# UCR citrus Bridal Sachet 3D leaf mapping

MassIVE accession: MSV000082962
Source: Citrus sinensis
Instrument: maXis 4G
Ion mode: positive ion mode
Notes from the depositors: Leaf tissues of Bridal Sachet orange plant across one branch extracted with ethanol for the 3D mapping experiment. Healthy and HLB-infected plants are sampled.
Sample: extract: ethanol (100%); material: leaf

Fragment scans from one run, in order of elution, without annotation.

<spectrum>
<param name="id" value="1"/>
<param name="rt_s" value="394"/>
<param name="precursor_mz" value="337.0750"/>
<mzs>337.0762 281.0103 278.9818 263.0021 251.0846 249.9473 246.0485 241.9211 240.9541 227.1260 226.0587 198.9921 169.0167 131.0018 109.0222</mzs>
<intensities>100 18 6 13 10 8 4 4 6 7 10 6 6 7 9</intensities>
</spectrum>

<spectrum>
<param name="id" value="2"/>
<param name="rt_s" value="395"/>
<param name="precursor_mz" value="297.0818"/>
<mzs>295.1142 285.0252 283.0331 282.0575 281.0542 267.9969 266.9967 265.1327 254.8857 253.1997 248.9873 239.2407 236.9594 232.9272 228.0187 225.0433 223.0100 207.0303 190.9984 97.0955</mzs>
<intensities>16 16 21 22 100 20 61 26 25 31 19 24 20 28 14 63 37 24 24 28</intensities>
</spectrum>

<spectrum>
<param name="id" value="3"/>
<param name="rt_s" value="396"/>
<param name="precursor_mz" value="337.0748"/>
<mzs>337.0737 321.0240 304.9862 299.9340 282.8956 281.1144 278.9773 263.0126 250.9210 242.9944 208.0240 132.9856 131.0052 97.0976</mzs>
<intensities>100 5 5 6 8 8 6 9 5 7 7 8 10 3</intensities>
</spectrum>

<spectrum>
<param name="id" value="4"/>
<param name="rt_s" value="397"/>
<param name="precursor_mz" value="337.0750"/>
<mzs>337.0767 319.0098 307.8969 299.0634 296.1266 290.9756 282.9803 269.9913 263.0061 232.9651 223.0372 149.0060 138.0614 132.9898 131.0020</mzs>
<intensities>100 7 10 10 10 10 5 7 22 8 20 10 17 9 14</intensities>
</spectrum>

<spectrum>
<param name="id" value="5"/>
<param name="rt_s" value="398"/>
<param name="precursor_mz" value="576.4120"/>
<mzs>576.4166 573.7336 560.3862 559.3766 527.9825 527.5345 447.2634 430.9810 418.8261 410.9137 378.9108 355.0208 352.9404 346.8780 339.9363 299.1449 264.9771 210.9851 177.1120 151.0159 140.9641 121.0652</mzs>
<intensities>100 7 16 31 14 16 21 8 9 8 9 14 8 8 8 8 8 8 14 8 7 10</intensities>
</spectrum>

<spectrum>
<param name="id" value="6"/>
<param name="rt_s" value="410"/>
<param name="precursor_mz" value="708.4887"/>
<mzs>708.4974 692.4996 692.4137 691.4536 659.3377 598.8903 581.0027 568.6179 558.8109 534.7781 516.8555 515.3591 486.8921 454.8046 374.8763 360.8615 278.2167 277.2146 237.1271 177.1400 147.0815 91.0624</mzs>
<intensities>100 11 12 20 11 11 12 11 12 13 16 10 11 13 16 12 10 14 12 11 10 10</intensities>
</spectrum>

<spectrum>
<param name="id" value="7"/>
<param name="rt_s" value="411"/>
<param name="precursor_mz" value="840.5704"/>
<mzs>840.5656 824.6384 823.5777 823.5293 762.7083 699.2691 677.8612 609.3209 536.8872 515.3591 471.3357 369.1974 353.2138 255.1178 220.1225 177.1135 175.1107 149.0923 133.0889 131.0715 131.0031 89.0561</mzs>
<intensities>100 6 8 17 6 6 6 7 6 9 5 5 7 5 7 7 5 6 10 6 6 17</intensities>
</spectrum>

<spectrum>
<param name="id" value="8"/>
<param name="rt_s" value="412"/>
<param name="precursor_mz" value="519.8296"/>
<mzs>519.8365 511.3098 509.3412 500.8367 498.4926 371.2286 370.2247 348.2233 305.1578 254.1486 243.1545 230.1531 221.1385 177.1065 166.0908 155.0983 147.0817 144.0764 133.0843 89.0601 89.0438 80.0536</mzs>
<intensities>28 31 26 23 14 24 14 25 14 39 14 22 44 47 31 16 29 15 100 78 16 19</intensities>
</spectrum>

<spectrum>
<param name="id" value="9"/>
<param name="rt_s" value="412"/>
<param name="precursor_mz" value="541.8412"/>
<mzs>541.8463 540.3156 533.8350 531.3626 530.8531 525.2874 522.3626 479.2428 437.2209 393.2090 392.2528 309.1933 276.1538 232.9736 232.1336 210.1135 199.1261 177.1128 173.0983 144.0772 133.0854 89.0638</mzs>
<intensities>33 12 17 14 25 12 12 13 15 17 12 13 23 13 24 22 24 34 12 16 100 26</intensities>
</spectrum>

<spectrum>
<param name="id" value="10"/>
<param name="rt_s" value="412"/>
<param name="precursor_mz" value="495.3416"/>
<mzs>493.3113 487.3175 481.2568 478.8180 435.2164 430.7936 371.2255 359.2608 337.2256 326.9328 326.2060 309.1856 276.1537 254.1437 243.1485 221.1381 210.1126 188.1221 177.1134 166.0959 133.0847 89.0596</mzs>
<intensities>100 11 11 16 14 11 15 11 13 12 17 17 13 35 13 15 41 12 53 29 42 45</intensities>
</spectrum>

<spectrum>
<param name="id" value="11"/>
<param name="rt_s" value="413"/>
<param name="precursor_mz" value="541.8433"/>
<mzs>538.3206 533.8235 533.3221 526.2840 525.2912 522.3687 481.2682 437.2320 415.2520 409.1716 393.2111 349.1786 326.2076 276.1551 243.1535 221.1378 191.1057 177.1115 151.0063 133.0844 124.0888 89.0586</mzs>
<intensities>15 22 23 18 19 15 17 36 20 23 26 21 23 49 32 28 18 26 15 100 17 46</intensities>
</spectrum>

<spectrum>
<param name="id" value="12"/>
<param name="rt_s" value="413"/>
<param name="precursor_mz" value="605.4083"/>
<mzs>599.3635 598.4008 597.4022 596.8889 569.3000 415.2684 327.2091 320.1951 308.1019 276.1552 265.2809 254.1444 238.1586 221.1461 219.0831 210.1145 177.1123 174.1334 148.0781 147.0784 133.0861 89.0611</mzs>
<intensities>55 25 49 100 30 24 33 24 27 41 22 36 22 35 27 47 73 22 21 31 71 58</intensities>
</spectrum>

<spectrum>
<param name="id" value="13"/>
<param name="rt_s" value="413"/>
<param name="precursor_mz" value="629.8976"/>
<mzs>629.8918 627.9233 627.4803 627.4070 626.3989 621.8867 619.9205 619.4091 569.3232 459.2705 437.2750 437.2330 370.2267 293.2094 284.1904 221.1367 210.1131 177.1093 173.0940 147.0777 133.0832 89.0606</mzs>
<intensities>82 29 24 45 50 49 26 63 46 24 27 35 24 24 24 28 31 30 31 26 100 44</intensities>
</spectrum>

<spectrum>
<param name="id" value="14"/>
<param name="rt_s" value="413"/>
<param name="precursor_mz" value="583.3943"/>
<mzs>581.3625 576.3724 480.2967 470.3389 446.9044 371.2206 341.2526 298.1664 276.1543 263.1589 259.1899 254.1486 230.1515 210.1080 177.1091 175.1086 167.0976 166.0910 147.0826 144.0771 133.0853 89.0597</mzs>
<intensities>100 18 13 13 13 13 18 15 14 15 17 21 13 29 38 13 14 40 18 12 53 52</intensities>
</spectrum>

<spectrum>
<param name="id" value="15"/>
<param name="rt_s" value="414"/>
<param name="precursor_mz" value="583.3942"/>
<mzs>581.3675 577.3668 574.8912 567.4610 547.3651 481.2739 445.4449 437.2392 349.1805 348.7194 345.2444 329.1979 327.1986 298.1674 254.1408 230.1543 219.1301 210.1165 208.1407 133.0869 124.0835 117.0855</mzs>
<intensities>100 10 16 15 10 21 12 12 10 12 10 12 11 10 9 18 17 17 11 17 12 10</intensities>
</spectrum>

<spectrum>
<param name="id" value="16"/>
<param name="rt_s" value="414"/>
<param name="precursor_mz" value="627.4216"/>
<mzs>625.3955 619.4187 603.8156 593.8904 585.7645 569.3053 520.3221 515.5998 505.0684 432.2945 376.1998 350.8747 254.1326 243.1517 233.0774 230.1522 221.1315 188.0983 147.0816 133.0809 95.0525 89.0601</mzs>
<intensities>100 11 10 9 9 18 11 10 11 10 12 10 19 10 12 12 16 14 12 12 14 18</intensities>
</spectrum>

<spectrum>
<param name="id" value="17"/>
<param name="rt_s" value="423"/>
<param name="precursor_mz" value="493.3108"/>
<mzs>493.3082 489.1857 469.5735 444.8222 426.0122 423.9223 415.2218 408.8541 382.8794 374.8777 373.8645 331.0329 320.8842 252.9140 216.0900 177.1234 156.9355 155.0978 155.0635 151.0119 127.0332</mzs>
<intensities>100 5 7 6 12 9 11 8 10 7 9 7 5 10 6 11 9 13 11 17 10</intensities>
</spectrum>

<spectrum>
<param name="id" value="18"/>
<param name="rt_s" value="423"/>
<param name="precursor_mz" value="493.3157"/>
<mzs>493.3167 486.8235 469.0114 462.8284 450.9342 441.8413 419.2632 406.9487 400.9583 387.7496 384.2802 371.2335 305.1797 282.9854 259.1989 259.0266 252.1322 230.8685 205.9940 184.0698 163.0192 133.0850</mzs>
<intensities>100 5 5 5 6 14 8 6 6 5 6 6 7 7 6 8 6 9 5 5 5 7</intensities>
</spectrum>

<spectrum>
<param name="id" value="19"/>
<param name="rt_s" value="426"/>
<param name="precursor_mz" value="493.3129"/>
<mzs>493.3145 491.5924 483.2822 469.5590 457.0007 451.4882 448.9018 407.8354 405.0284 399.9486 386.9293 376.9928 376.8544 347.1870 333.0229 259.1071 255.9183 246.1075 198.9381 184.0672 149.1298 124.0833</mzs>
<intensities>100 5 8 14 6 12 10 10 10 12 11 7 9 6 6 13 7 6 9 9 6 12</intensities>
</spectrum>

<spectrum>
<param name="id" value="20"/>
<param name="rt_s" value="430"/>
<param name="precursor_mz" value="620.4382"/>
<mzs>620.4424 604.4176 603.4116 603.3820 571.5062 527.8407 491.2850 466.9433 465.3555 429.9329 277.2177 265.1629 259.2084 237.9097 233.1928 221.1382 165.0865 163.0795 133.0908 123.0760 103.0365 89.0612</mzs>
<intensities>100 23 26 22 14 9 19 12 11 11 17 9 9 9 16 8 13 10 10 9 12 23</intensities>
</spectrum>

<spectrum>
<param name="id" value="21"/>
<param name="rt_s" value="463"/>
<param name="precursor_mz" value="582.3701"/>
<mzs>582.3709 579.4232 577.4249 563.3927 509.2820 347.1596 332.1770 287.1432 259.1241 243.1161 233.1891 218.0680 188.0640 177.1121 173.0393</mzs>
<intensities>100 2 2 2 3 2 2 2 2 3 3 2 2 2 2</intensities>
</spectrum>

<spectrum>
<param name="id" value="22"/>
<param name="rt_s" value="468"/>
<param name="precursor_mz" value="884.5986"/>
<mzs>884.5900 868.5625 867.6053 867.5659 616.6420 593.9119 576.7936 567.2906 453.9496 277.2134 261.2242 233.1876 225.0148 217.1719 209.1193 177.1108 149.0977 145.0867 135.0899 133.0845 131.0715 89.0619</mzs>
<intensities>100 9 8 10 5 6 7 6 6 16 8 35 5 10 5 8 7 6 6 17 10 9</intensities>
</spectrum>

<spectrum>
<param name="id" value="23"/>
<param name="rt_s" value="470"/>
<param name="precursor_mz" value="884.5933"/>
<mzs>884.5936 868.5704 867.5667 817.4370 767.8784 710.8358 701.2197 625.5800 614.1663 586.9452 582.1788 380.1718 277.2187 233.1941 217.1692 208.1459 175.0875 165.0906 150.0658 133.0849 131.0685 89.0613</mzs>
<intensities>100 5 11 4 3 4 3 3 3 4 4 6 12 12 3 4 3 7 4 8 3 5</intensities>
</spectrum>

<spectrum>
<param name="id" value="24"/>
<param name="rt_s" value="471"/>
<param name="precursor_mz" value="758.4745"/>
<mzs>758.4739 755.5120 754.5187 738.5054 737.5376 685.3817 666.3032 589.2121 573.7648 508.3200 502.1938 419.2254 339.9422 331.1731 291.0234 257.1462 243.1282 216.0918 199.0964 135.0899 127.0376 121.0639</mzs>
<intensities>100 3 9 2 2 2 2 2 2 2 2 3 2 2 2 2 2 2 2 2 2 2</intensities>
</spectrum>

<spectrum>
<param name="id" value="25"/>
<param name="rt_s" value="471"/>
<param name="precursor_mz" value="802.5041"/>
<mzs>802.4961 800.7578 799.5739 799.5255 798.5380 510.0926 507.2741 497.2794 464.8736 463.2955 359.4244 303.1574 288.1486 287.1668 276.1242 271.1559 246.1099 221.1350 215.0890 185.0565 171.0642 165.0906</mzs>
<intensities>100 3 5 4 7 3 3 4 3 3 4 3 5 3 3 4 4 3 3 3 4 3</intensities>
</spectrum>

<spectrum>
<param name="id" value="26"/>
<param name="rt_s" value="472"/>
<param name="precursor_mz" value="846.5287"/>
<mzs>846.5266 844.5663 843.5665 842.5701 808.0097 747.0108 675.3940 673.8095 595.3433 567.2833 533.7839 353.9380 287.1382 279.9635 243.1140 242.9473 233.1908 213.9787 134.0851 121.0620 100.9969 87.0463</mzs>
<intensities>100 5 10 9 11 5 5 4 4 8 6 5 5 5 5 6 8 4 7 6 5 5</intensities>
</spectrum>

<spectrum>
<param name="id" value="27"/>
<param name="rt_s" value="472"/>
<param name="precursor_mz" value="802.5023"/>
<mzs>802.5014 799.5543 798.5462 798.4277 781.5142 770.7051 735.4919 729.3915 567.3021 485.3030 454.9147 418.8090 391.1886 375.2027 303.1382 299.9216 287.1502 277.2141 243.1199 232.0881 133.0887 87.0393</mzs>
<intensities>100 4 19 3 6 3 3 3 5 3 4 3 2 7 5 3 4 3 3 5 3 3</intensities>
</spectrum>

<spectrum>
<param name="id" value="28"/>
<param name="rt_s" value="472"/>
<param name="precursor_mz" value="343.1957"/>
<mzs>343.1927 340.1363 327.2057 297.1276 280.9816 278.0983 227.0301 207.0518 196.0163 187.0255 186.9855 183.0761 181.0384</mzs>
<intensities>100 7 11 11 10 11 14 9 11 19 9 7 14</intensities>
</spectrum>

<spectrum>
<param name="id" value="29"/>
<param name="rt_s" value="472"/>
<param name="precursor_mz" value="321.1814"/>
<mzs>321.1785 305.1201 299.8524 299.2545 297.7954 284.0854 277.7912 277.0876 250.9015 245.0073 213.9354 196.0977 182.0660 156.1717 136.9372 120.9247 74.9335</mzs>
<intensities>100 7 7 6 7 13 5 18 11 12 7 13 13 12 13 13 17</intensities>
</spectrum>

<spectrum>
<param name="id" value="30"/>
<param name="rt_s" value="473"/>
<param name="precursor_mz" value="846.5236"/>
<mzs>846.5298 843.5794 842.5892 842.4992 841.5714 834.9417 825.5550 807.9901 801.3016 787.2130 753.2010 713.4486 687.8508 611.3254 596.3271 331.1635 322.2565 180.1175 173.9061 167.0062 156.0597 89.0520</mzs>
<intensities>100 12 20 9 8 6 6 12 6 5 6 7 5 12 6 8 10 7 8 6 8 7</intensities>
</spectrum>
